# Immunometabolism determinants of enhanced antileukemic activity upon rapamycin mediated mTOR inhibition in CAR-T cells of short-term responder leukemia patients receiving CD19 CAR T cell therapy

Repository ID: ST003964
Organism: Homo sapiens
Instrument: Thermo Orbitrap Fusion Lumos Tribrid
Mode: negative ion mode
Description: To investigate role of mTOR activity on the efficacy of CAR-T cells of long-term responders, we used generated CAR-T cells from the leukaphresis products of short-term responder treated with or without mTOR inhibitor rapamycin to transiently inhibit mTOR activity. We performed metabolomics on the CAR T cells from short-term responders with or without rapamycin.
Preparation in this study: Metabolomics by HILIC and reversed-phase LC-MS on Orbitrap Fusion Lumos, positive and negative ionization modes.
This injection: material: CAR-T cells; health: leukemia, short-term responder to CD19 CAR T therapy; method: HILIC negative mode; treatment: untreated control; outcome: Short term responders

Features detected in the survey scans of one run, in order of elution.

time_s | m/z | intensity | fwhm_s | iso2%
4 | 115.077 | 3.3e5 | 3 | -
4 | 369.997 | 2.3e5 | 13 | -
4 | 241.217 | 2.3e5 | 3 | -
4 | 387.026 | 1.4e5 | 2 | -
4 | 447.270 | 1.4e5 | 3 | -
4 | 117.019 | 1.4e5 | 55 | -
4 | 199.170 | 1.3e5 | 3 | -
4 | 210.932 | 1.2e5 | 2 | -
4 | 351.135 | 1.1e5 | 4 | -
4 | 141.023 | 1.1e5 | 6 | -
4 | 309.205 | 9.4e4 | 2 | -
4 | 328.169 | 8.4e4 | 6 | -
4 | 286.912 | 7.2e4 | 1 | -
4 | 132.967 | 6.1e4 | 3 | -
4 | 185.155 | 5.9e4 | 6 | -
4 | 171.028 | 5.8e4 | 6 | -
4 | 126.020 | 5.5e4 | 31 | -
4 | 306.026 | 4.9e4 | 2 | -
4 | 123.056 | 4.8e4 | 58 | -
4 | 351.252 | 4.7e4 | 3 | -
4 | 282.252 | 4.6e4 | 9 | -
4 | 243.968 | 4.3e4 | 18 | -
4 | 269.249 | 4.3e5 | 3 | -
4 | 72.993 | 4.2e5 | 41 | -
4 | 379.252 | 2.6e5 | 6 | -
4 | 351.221 | 2.2e5 | 3 | -
4 | 143.108 | 1.5e5 | 7 | -
4 | 129.092 | 1.4e5 | 4 | -
4 | 419.239 | 1.3e5 | 3 | -
4 | 157.012 | 1.2e5 | 4 | -
4 | 171.139 | 7.7e4 | 6 | -
4 | 368.242 | 6.8e4 | 3 | -
4 | 213.186 | 6.8e4 | 5 | -
4 | 339.327 | 6.6e4 | 4 | -
4 | 346.260 | 5.8e4 | 59 | -
4 | 381.241 | 5.5e4 | 3 | -
4 | 170.007 | 5.2e4 | 8 | -
4 | 127.076 | 5.0e4 | 57 | -
4 | 159.986 | 4.8e4 | 5 | -
4 | 345.943 | 4.2e4 | 20 | -
